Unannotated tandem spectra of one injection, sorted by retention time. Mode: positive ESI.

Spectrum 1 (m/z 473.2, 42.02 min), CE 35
peak 207.0 4025
peak 225.0 9999
peak 231.1 543
peak 261.5 500
peak 332.8 873
peak 411.1 834
peak 414.8 507
peak 429.2 645
peak 437.1 1006
peak 455.1 8100

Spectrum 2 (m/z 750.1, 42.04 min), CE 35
peak 504.2 3706
peak 594.6 5639
peak 615.5 6284
peak 650.1 5053
peak 669.1 5537
peak 698.4 7817
peak 699.2 9999
peak 706.3 4892
peak 716.6 4338
peak 741.7 6689

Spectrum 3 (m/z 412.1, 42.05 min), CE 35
peak 180.9 2573
peak 184.1 1473
peak 307.3 490
peak 349.0 553
peak 365.4 1061
peak 366.4 449
peak 375.3 542
peak 376.2 524
peak 393.2 6269
peak 394.3 9999

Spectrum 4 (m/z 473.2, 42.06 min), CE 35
peak 149.2 512
peak 207.0 2312
peak 225.1 9999
peak 311.1 1219
peak 320.9 1091
peak 412.6 476
peak 429.3 1407
peak 437.1 1313
peak 454.6 478
peak 455.3 5092

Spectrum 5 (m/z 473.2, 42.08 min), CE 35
peak 207.1 2184
peak 225.1 9999
peak 260.8 856
peak 293.1 1406
peak 311.1 1094
peak 320.9 1177
peak 429.1 1676
peak 437.0 1792
peak 455.2 6943
peak 456.2 1434

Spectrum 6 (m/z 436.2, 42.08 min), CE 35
peak 135.0 801
peak 365.1 343
peak 383.1 3257
peak 390.4 561
peak 391.1 3195
peak 401.0 9999
peak 417.2 612
peak 418.0 453
peak 418.9 327
peak 426.7 263

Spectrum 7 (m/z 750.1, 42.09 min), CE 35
peak 409.0 2719
peak 416.9 2186
peak 540.1 2590
peak 634.3 1999
peak 707.6 1953
peak 709.3 3105
peak 721.3 3933
peak 722.3 4616
peak 728.4 5663
peak 732.7 9999

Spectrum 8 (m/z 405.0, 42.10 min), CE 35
peak 218.8 2881
peak 224.9 6142
peak 243.0 4421
peak 341.1 3652
peak 342.2 1682
peak 366.9 2001
peak 385.1 1712
peak 387.1 9999
peak 393.9 1816
peak 395.4 3066

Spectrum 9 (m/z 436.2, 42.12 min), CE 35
peak 134.9 475
peak 136.9 285
peak 248.9 466
peak 355.2 323
peak 365.0 627
peak 382.5 490
peak 383.2 3427
peak 391.0 2287
peak 400.9 9999
peak 418.2 348

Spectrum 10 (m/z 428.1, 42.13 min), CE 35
peak 135.9 1282
peak 181.1 3166
peak 366.3 3527
peak 366.9 2290
peak 383.0 2413
peak 384.0 9999
peak 396.7 1086
peak 408.2 1304
peak 410.1 5424
peak 411.2 3867

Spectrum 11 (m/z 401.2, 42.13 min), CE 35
peak 302.4 223
peak 319.0 178
peak 320.4 172
peak 330.0 200
peak 336.7 175
peak 347.1 316
peak 357.3 734
peak 365.2 864
peak 383.1 9999
peak 392.3 210

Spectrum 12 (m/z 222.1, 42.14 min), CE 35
peak 137.0 778
peak 152.0 9999
peak 163.1 678
peak 172.1 961
peak 176.0 1285
peak 180.2 1003
peak 181.0 1145
peak 194.0 1911
peak 204.0 3840
peak 212.4 685

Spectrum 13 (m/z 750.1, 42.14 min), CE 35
peak 425.6 6723
peak 487.4 7641
peak 491.5 9999
peak 627.2 4021
peak 644.6 3964
peak 670.4 4743
peak 684.5 4206
peak 713.0 4069
peak 714.0 3906
peak 733.9 7529

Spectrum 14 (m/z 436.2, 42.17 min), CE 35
peak 135.0 677
peak 137.1 375
peak 249.1 332
peak 373.1 363
peak 383.1 5136
peak 390.3 427
peak 391.1 1869
peak 400.9 9999
peak 418.1 992
peak 419.2 437

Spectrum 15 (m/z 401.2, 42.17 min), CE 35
peak 134.8 484
peak 211.1 400
peak 261.0 531
peak 281.0 393
peak 340.9 461
peak 347.1 815
peak 357.2 1045
peak 371.0 404
peak 383.2 9999
peak 392.3 421

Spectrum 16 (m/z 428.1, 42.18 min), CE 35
peak 136.0 2379
peak 180.9 3559
peak 310.0 1468
peak 366.4 7494
peak 375.6 1910
peak 384.1 9862
peak 387.2 2739
peak 392.1 2968
peak 410.3 9999
peak 411.2 3025

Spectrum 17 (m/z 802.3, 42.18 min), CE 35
peak 423.6 1847
peak 434.3 2141
peak 554.2 2131
peak 559.5 1698
peak 589.5 7021
peak 671.1 4492
peak 714.3 1693
peak 765.4 3398
peak 772.4 4797
peak 784.2 9999

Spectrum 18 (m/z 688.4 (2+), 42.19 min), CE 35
peak 607.2 862
peak 623.4 668
peak 628.9 1869
peak 641.4 8500
peak 670.4 1462
peak 671.0 994
peak 735.3 9999
peak 736.4 1251
peak 1042.5 1672
peak 1155.5 1119

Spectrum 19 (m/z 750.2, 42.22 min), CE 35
peak 272.5 4450
peak 538.2 4331
peak 546.8 4975
peak 587.4 4414
peak 607.5 3776
peak 699.8 5927
peak 708.2 8412
peak 709.8 9345
peak 726.5 9999
peak 738.7 8661

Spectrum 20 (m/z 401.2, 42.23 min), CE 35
peak 310.4 239
peak 324.3 225
peak 340.6 701
peak 341.3 580
peak 357.4 475
peak 365.1 796
peak 383.1 9999
peak 387.2 323
peak 393.0 575
peak 398.6 253

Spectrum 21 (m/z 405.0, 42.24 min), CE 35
peak 225.0 9159
peak 227.0 2345
peak 242.7 4809
peak 341.3 4965
peak 351.3 2110
peak 359.0 4226
peak 385.0 3300
peak 386.2 8676
peak 387.0 9999
peak 395.9 3115

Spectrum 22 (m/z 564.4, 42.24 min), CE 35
peak 221.2 113
peak 265.0 254
peak 309.0 190
peak 440.9 101
peak 459.2 172
peak 503.2 193
peak 529.1 306
peak 547.2 9999

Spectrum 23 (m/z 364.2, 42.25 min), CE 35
peak 167.0 1959
peak 223.9 973
peak 283.2 1133
peak 292.2 1743
peak 301.0 1027
peak 318.9 7216
peak 328.5 2815
peak 333.3 1108
peak 346.2 9999
peak 347.1 2593

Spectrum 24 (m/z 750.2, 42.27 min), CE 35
peak 505.4 4250
peak 513.3 3396
peak 521.4 4868
peak 546.4 8339
peak 648.8 4753
peak 689.3 3613
peak 698.3 4079
peak 699.4 9999
peak 713.6 7646
peak 734.4 4284

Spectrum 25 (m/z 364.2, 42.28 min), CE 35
peak 120.8 1782
peak 166.9 3298
peak 291.4 1661
peak 300.8 2671
peak 307.2 1860
peak 318.2 5781
peak 319.1 4533
peak 320.1 2688
peak 346.1 6835
peak 346.8 9999

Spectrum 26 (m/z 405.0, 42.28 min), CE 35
peak 225.0 6694
peak 243.1 5312
peak 323.2 4680
peak 341.2 5341
peak 342.2 4858
peak 369.1 4484
peak 385.0 4897
peak 386.5 5737
peak 387.1 9999
peak 395.4 4931

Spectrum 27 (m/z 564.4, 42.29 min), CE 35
peak 177.1 227
peak 265.0 192
peak 309.1 198
peak 397.0 179
peak 441.0 173
peak 482.9 197
peak 503.1 272
peak 542.0 161
peak 546.6 978
peak 547.3 9999

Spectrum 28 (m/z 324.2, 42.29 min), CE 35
peak 177.0 103
peak 212.0 370
peak 268.1 9999

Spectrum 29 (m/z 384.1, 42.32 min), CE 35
peak 162.9 1634
peak 181.0 9999
peak 365.2 257
peak 365.9 173
peak 366.5 2392

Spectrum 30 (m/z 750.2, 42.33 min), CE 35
peak 481.6 3259
peak 523.9 4914
peak 591.5 4013
peak 615.5 2798
peak 634.4 3674
peak 654.1 2383
peak 707.7 3606
peak 722.2 9999
peak 731.7 5004
peak 739.0 5766

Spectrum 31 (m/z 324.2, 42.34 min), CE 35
peak 212.0 335
peak 268.1 9999
peak 306.0 133

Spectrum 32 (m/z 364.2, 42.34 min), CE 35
peak 167.0 3349
peak 185.0 2507
peak 283.2 2900
peak 301.0 2123
peak 317.9 3667
peak 319.0 9999
peak 328.3 1935
peak 329.0 2715
peak 346.1 8793
peak 346.9 7895

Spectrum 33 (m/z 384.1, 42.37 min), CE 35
peak 162.9 1551
peak 180.9 9999
peak 365.4 453
peak 366.5 2262

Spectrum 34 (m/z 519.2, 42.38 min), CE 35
peak 206.9 3867
peak 208.3 3232
peak 327.1 3969
peak 339.2 4077
peak 357.2 9999
peak 403.7 4079
peak 473.2 2832
peak 474.1 3630
peak 475.2 2780
peak 501.4 9589

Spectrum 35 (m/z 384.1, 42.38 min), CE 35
peak 163.0 1439
peak 164.0 1948
peak 180.9 8276
peak 182.0 9999
peak 276.9 501
peak 295.0 525
peak 325.0 511
peak 349.1 917
peak 366.3 650
peak 367.3 7709

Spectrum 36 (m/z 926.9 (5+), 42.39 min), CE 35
peak 457.2 2910
peak 653.3 2915
peak 759.3 3288
peak 777.4 2254
peak 795.1 2282
peak 1054.1 6039
peak 1058.7 9999
peak 1113.1 2030
peak 1119.3 2438
peak 1122.1 6142

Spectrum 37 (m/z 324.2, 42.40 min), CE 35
peak 212.1 253
peak 268.1 9999
peak 306.1 123

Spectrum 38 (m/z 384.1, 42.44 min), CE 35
peak 162.9 1570
peak 180.9 9999
peak 365.4 253
peak 366.5 2475

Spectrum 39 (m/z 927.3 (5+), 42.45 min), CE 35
peak 457.3 5507
peak 653.2 4057
peak 777.3 4328
peak 795.4 5400
peak 890.4 3537
peak 1032.4 3054
peak 1054.0 4277
peak 1058.5 9999
peak 1121.7 5234
peak 1137.8 2394

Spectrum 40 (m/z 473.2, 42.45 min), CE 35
peak 207.0 431
peak 225.1 8793
peak 293.0 497
peak 311.2 339
peak 341.2 810
peak 387.3 447
peak 427.8 349
peak 429.2 9999
peak 455.3 774
peak 456.0 455

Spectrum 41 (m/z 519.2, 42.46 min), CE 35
peak 208.1 1273
peak 339.1 2253
peak 357.0 9999
peak 437.7 1075
peak 449.2 1024
peak 473.5 2406
peak 475.4 1243
peak 477.9 1132
peak 501.0 3713
peak 509.8 945

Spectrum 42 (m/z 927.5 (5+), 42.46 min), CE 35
peak 457.2 3340
peak 984.9 2705
peak 1053.9 7182
peak 1058.6 9999
peak 1059.2 2558
peak 1114.5 1958
peak 1121.5 3440
peak 1122.2 7382
peak 1151.0 2252
peak 1230.2 3313

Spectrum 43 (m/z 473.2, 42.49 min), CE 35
peak 207.0 1041
peak 225.0 9999
peak 335.1 419
peak 341.1 921
peak 396.0 328
peak 429.2 8339
peak 454.8 718
peak 455.5 1183
peak 456.4 401
peak 464.1 348

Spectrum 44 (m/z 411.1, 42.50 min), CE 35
peak 249.2 140
peak 349.2 537
peak 375.3 341
peak 393.1 9999

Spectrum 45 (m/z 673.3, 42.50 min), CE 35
peak 298.0 368
peak 376.2 230
peak 426.9 3008
peak 498.3 106
peak 526.0 9999
peak 560.3 438
peak 583.9 130
peak 611.7 197
peak 655.2 1161

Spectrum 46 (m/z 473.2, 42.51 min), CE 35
peak 173.2 1230
peak 191.0 2546
peak 209.1 2387
peak 227.0 9999
peak 312.4 2435
peak 313.0 1456
peak 413.0 2102
peak 431.0 2905
peak 439.2 1775
peak 457.1 3195

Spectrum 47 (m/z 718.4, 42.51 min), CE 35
peak 375.9 264
peak 427.1 718
peak 526.1 7245
peak 560.2 255
peak 588.0 149
peak 599.3 341
peak 654.9 165
peak 673.1 9999
peak 700.3 200
peak 709.1 149

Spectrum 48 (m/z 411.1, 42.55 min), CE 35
peak 249.0 239
peak 349.1 576
peak 375.1 345
peak 393.1 9999

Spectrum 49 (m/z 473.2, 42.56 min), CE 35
peak 207.1 637
peak 225.1 9145
peak 317.2 451
peak 335.2 564
peak 341.2 574
peak 387.0 598
peak 429.2 9999
peak 454.6 621
peak 455.3 392
peak 463.8 384

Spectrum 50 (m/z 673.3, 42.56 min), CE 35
peak 298.0 453
peak 376.1 182
peak 427.0 3034
peak 525.5 203
peak 526.1 9999
peak 560.3 262
peak 565.5 192
peak 612.5 171
peak 635.7 144
peak 655.2 592

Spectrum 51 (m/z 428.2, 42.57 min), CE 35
peak 179.9 271
peak 188.0 398
peak 204.9 319
peak 248.4 349
peak 249.0 2759
peak 384.1 267
peak 392.2 350
peak 409.4 316
peak 410.4 2287
peak 411.3 9999

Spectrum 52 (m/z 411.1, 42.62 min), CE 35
peak 249.1 260
peak 348.7 133
peak 349.3 430
peak 375.2 538
peak 393.1 9999

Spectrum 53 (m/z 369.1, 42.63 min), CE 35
peak 145.0 616
peak 176.9 9999
peak 201.0 129
peak 203.1 308
peak 207.1 860
peak 325.2 358
peak 327.3 284
peak 350.9 776

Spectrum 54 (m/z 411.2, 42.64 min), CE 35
peak 213.1 109
peak 249.1 316
peak 349.1 645
peak 375.1 346
peak 393.1 9999

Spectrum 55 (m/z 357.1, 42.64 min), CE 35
peak 167.0 129
peak 177.0 244
peak 195.0 9999
peak 313.1 111
peak 321.0 157
peak 339.2 765

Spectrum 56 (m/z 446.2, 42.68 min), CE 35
peak 131.0 2029
peak 163.0 6337
peak 265.2 2951
peak 266.1 2986
peak 283.1 6288
peak 284.1 9999
peak 289.2 1467
peak 373.4 1132
peak 381.5 1887
peak 428.2 3203

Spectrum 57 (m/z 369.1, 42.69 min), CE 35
peak 144.9 610
peak 176.9 9999
peak 203.0 297
peak 207.1 298
peak 325.2 430
peak 351.3 391

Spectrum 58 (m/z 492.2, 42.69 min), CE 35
peak 175.1 5478
peak 176.8 2098
peak 182.1 1828
peak 191.2 5224
peak 244.9 2380
peak 418.3 3130
peak 447.2 5732
peak 449.3 4050
peak 453.9 5971
peak 474.3 9999

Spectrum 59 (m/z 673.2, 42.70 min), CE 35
peak 426.8 2309
peak 441.9 1566
peak 497.1 1888
peak 526.2 9999
peak 619.3 1691
peak 626.5 1791
peak 640.7 2074
peak 646.0 1876
peak 655.0 1562
peak 657.4 1717

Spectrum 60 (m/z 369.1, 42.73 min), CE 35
peak 144.9 655
peak 176.9 9999
peak 203.0 200
peak 207.0 247
peak 325.1 256
peak 351.3 271

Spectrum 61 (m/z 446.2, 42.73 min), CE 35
peak 163.0 9203
peak 209.1 2346
peak 265.1 1437
peak 283.1 7602
peak 284.1 9999
peak 317.4 1158
peak 416.6 1618
peak 428.4 3596
peak 429.2 1478
peak 436.9 3591

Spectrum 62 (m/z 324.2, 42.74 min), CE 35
peak 212.0 378
peak 268.1 9999
peak 306.0 114

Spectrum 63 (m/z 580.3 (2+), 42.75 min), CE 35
peak 522.0 4243
peak 523.8 3801
peak 524.5 1666
peak 526.9 5922
peak 535.9 8207
peak 536.5 2463
peak 829.4 2859
peak 950.6 1492
peak 957.5 9999
peak 958.4 3872

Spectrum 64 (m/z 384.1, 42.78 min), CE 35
peak 163.0 1744
peak 180.9 9999
peak 339.0 194
peak 347.6 188
peak 354.1 125
peak 365.3 490
peak 366.0 621
peak 366.7 2169

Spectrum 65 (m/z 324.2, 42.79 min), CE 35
peak 212.1 301
peak 268.1 9999
peak 306.2 109

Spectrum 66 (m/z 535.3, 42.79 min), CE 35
peak 308.0 2489
peak 394.1 3508
peak 395.4 8085
peak 396.1 4060
peak 458.9 2820
peak 479.2 3808
peak 491.0 4531
peak 517.0 7436
peak 525.7 9999
peak 527.1 4304

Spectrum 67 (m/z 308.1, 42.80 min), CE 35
peak 176.0 9999
peak 178.9 329
peak 203.9 3266
peak 222.0 7846
peak 245.2 215
peak 265.1 553
peak 266.0 495
peak 271.9 666
peak 289.9 5414
peak 291.0 246

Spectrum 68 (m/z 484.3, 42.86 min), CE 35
peak 284.1 107
peak 366.2 157
peak 404.3 204
peak 420.4 479
peak 422.5 211
peak 438.3 145
peak 448.4 1350
peak 466.3 9999
peak 467.2 127

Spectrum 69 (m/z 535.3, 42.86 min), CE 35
peak 211.2 6713
peak 396.0 6240
peak 403.4 3278
peak 462.3 6425
peak 472.3 4387
peak 473.2 3437
peak 487.0 3335
peak 491.1 3796
peak 517.3 9999
peak 526.4 5405

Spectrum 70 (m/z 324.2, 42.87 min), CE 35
peak 212.1 300
peak 268.1 9999
peak 306.1 160

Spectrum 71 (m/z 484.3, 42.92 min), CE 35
peak 366.2 207
peak 403.4 102
peak 404.4 182
peak 420.3 556
peak 422.4 299
peak 438.4 173
peak 448.3 1217
peak 466.3 9999
peak 467.3 172

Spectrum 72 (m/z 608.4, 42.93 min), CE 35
peak 221.0 239
peak 264.9 270
peak 309.0 160
peak 352.9 262
peak 503.3 303
peak 526.7 145
peak 547.3 154
peak 575.5 226
peak 590.8 1411
peak 591.4 9999

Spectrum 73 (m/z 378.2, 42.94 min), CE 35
peak 135.1 3584
peak 180.9 3029
peak 198.9 5405
peak 297.0 3899
peak 314.6 3347
peak 315.3 2656
peak 333.1 9999
peak 360.3 9555
peak 360.9 7626
peak 368.7 1701

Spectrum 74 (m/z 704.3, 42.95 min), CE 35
peak 408.8 201
peak 527.7 205
peak 537.1 187
peak 541.8 368
peak 599.2 191
peak 617.6 610
peak 630.4 191
peak 650.6 381
peak 657.1 256
peak 686.1 9999

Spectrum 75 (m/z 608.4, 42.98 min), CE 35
peak 221.1 108
peak 265.2 166
peak 309.1 189
peak 353.2 237
peak 397.2 148
peak 485.2 159
peak 503.3 217
peak 547.3 193
peak 564.5 174
peak 591.2 9999

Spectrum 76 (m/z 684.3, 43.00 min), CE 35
peak 213.1 2055
peak 347.0 3156
peak 356.8 2739
peak 365.3 3784
peak 383.1 3733
peak 401.1 1752
peak 443.1 3645
peak 461.1 9999
peak 478.9 4792
peak 496.9 1759

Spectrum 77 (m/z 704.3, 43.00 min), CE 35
peak 436.4 402
peak 574.3 448
peak 588.0 460
peak 624.1 341
peak 655.4 364
peak 661.1 473
peak 673.5 452
peak 681.5 532
peak 685.5 1719
peak 686.1 9999

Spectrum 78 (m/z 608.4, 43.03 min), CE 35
peak 265.0 159
peak 353.0 277
peak 397.0 109
peak 485.3 138
peak 503.3 221
peak 547.2 204
peak 570.1 152
peak 591.2 9999

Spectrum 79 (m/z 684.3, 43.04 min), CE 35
peak 231.1 1593
peak 347.2 2054
peak 357.0 2068
peak 365.1 2861
peak 383.2 4699
peak 442.9 4240
peak 461.0 9999
peak 479.0 6244
peak 595.2 1732
peak 630.9 1560

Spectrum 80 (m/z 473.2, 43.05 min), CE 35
peak 164.2 1054
peak 207.2 1222
peak 293.3 1123
peak 311.1 2602
peak 383.2 2312
peak 384.3 1404
peak 427.3 1150
peak 429.2 9999
peak 454.0 1242
peak 455.1 2374

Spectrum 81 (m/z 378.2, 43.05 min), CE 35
peak 134.9 6235
peak 153.1 2435
peak 162.9 1680
peak 198.7 2057
peak 261.1 1368
peak 297.0 1326
peak 315.0 2986
peak 333.0 9999
peak 360.1 4167
peak 361.0 3022

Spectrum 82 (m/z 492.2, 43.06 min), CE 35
peak 184.2 3361
peak 209.0 9999
peak 249.1 3308
peak 325.2 3552
peak 374.2 4060
peak 411.0 3178
peak 445.8 4284
peak 448.0 3274
peak 470.6 5170
peak 474.2 7431

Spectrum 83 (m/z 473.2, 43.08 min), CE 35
peak 163.0 1551
peak 207.0 3188
peak 225.1 1716
peak 293.3 3010
peak 312.3 1686
peak 353.1 1904
peak 429.2 8070
peak 437.1 1916
peak 455.3 9999
peak 456.2 1520

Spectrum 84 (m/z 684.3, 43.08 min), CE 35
peak 339.0 2737
peak 347.0 2890
peak 357.1 3364
peak 365.0 2459
peak 383.1 6650
peak 443.0 6171
peak 461.0 9569
peak 479.0 9999
peak 595.3 2754
peak 641.2 2295

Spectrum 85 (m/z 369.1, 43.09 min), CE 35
peak 177.0 5454
peak 193.0 9999
peak 197.0 878
peak 203.1 1578
peak 207.1 7817
peak 215.0 2325
peak 235.1 4218
peak 277.1 1166
peak 333.2 3506
peak 351.0 5302

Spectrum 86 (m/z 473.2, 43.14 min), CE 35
peak 149.0 2243
peak 207.1 2888
peak 225.1 2474
peak 281.2 1738
peak 293.2 1783
peak 411.3 9999
peak 427.3 1957
peak 429.3 5546
peak 436.8 2252
peak 455.1 8027

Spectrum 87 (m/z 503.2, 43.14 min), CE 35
peak 161.0 764
peak 175.0 551
peak 178.9 357
peak 217.0 238
peak 291.2 790
peak 311.1 3562
peak 323.2 9999
peak 341.1 2715
peak 371.2 1278
peak 485.2 801

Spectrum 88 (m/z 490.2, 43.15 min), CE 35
peak 197.0 9999
peak 325.3 8339
peak 371.3 2457
peak 401.1 2187
peak 409.2 2197
peak 427.3 2032
peak 430.4 1687
peak 445.1 8510
peak 462.2 3051
peak 472.2 6801

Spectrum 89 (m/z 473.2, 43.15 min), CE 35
peak 208.0 3149
peak 226.1 6196
peak 307.9 3383
peak 327.2 3252
peak 341.2 3281
peak 403.0 3264
peak 412.3 3630
peak 430.4 8759
peak 437.6 3303
peak 455.8 9999

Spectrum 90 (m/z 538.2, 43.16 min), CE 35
peak 193.1 981
peak 311.2 4016
peak 323.2 2610
peak 329.0 1121
peak 340.5 903
peak 341.2 4040
peak 358.5 875
peak 359.1 2268
peak 502.5 3193
peak 503.1 9999

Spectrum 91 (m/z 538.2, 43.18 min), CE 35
peak 279.2 630
peak 311.1 2988
peak 323.2 2281
peak 329.2 310
peak 341.0 3120
peak 358.8 2232
peak 475.2 324
peak 502.2 1398
peak 502.9 9999
peak 529.0 268

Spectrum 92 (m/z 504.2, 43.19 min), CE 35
peak 161.0 906
peak 175.1 508
peak 292.0 633
peak 311.1 1957
peak 312.1 2654
peak 323.1 2328
peak 324.1 9999
peak 341.3 758
peak 342.3 2309
peak 486.0 615

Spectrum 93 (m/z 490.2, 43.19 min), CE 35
peak 197.1 4470
peak 201.1 1927
peak 212.2 1412
peak 307.2 1328
peak 325.2 6327
peak 334.1 2888
peak 417.0 2063
peak 427.2 3003
peak 445.1 9999
peak 472.3 7475

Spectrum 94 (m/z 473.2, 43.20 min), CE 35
peak 209.0 3991
peak 226.3 4113
peak 251.1 5961
peak 271.2 2868
peak 311.2 4187
peak 404.2 2597
peak 411.4 3125
peak 412.4 6962
peak 430.3 5673
peak 456.2 9999

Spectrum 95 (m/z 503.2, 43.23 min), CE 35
peak 161.0 1301
peak 175.0 826
peak 179.0 280
peak 187.0 227
peak 217.0 352
peak 291.1 988
peak 311.1 3901
peak 323.1 9999
peak 341.1 1910
peak 485.2 715

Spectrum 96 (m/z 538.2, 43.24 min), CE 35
peak 193.0 362
peak 279.2 272
peak 311.1 2602
peak 323.1 2330
peak 329.1 428
peak 340.9 3374
peak 359.0 1857
peak 502.9 9999
peak 521.1 303
peak 529.9 125

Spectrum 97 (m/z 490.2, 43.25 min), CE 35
peak 197.0 4753
peak 302.3 4077
peak 305.2 2600
peak 307.2 4050
peak 367.5 2668
peak 427.1 2593
peak 445.1 9687
peak 446.2 1795
peak 454.3 2274
peak 472.2 9999

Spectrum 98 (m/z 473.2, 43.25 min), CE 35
peak 226.0 4819
peak 260.3 3252
peak 341.0 4087
peak 358.5 4814
peak 411.3 3786
peak 412.3 6469
peak 430.1 9106
peak 455.5 4585
peak 456.3 4648
peak 465.3 9999

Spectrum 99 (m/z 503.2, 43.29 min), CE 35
peak 291.0 691
peak 292.1 1074
peak 311.1 1450
peak 312.2 3593
peak 323.1 3139
peak 324.1 9999
peak 341.0 1138
peak 342.2 2037
peak 485.7 763
peak 486.4 690

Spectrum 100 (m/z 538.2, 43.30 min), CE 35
peak 311.1 656
peak 312.2 2042
peak 323.3 588
peak 324.2 1295
peak 341.1 1606
peak 342.0 1695
peak 359.9 1332
peak 495.2 410
peak 502.8 711
peak 503.9 9999

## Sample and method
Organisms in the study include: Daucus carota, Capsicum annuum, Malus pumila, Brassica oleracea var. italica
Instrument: LTQ-FT (Thermo Fisher Scientific)
Run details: organism: Daucus carota; isolate: KDRI2022_SE62_KP003; tissue: root
Data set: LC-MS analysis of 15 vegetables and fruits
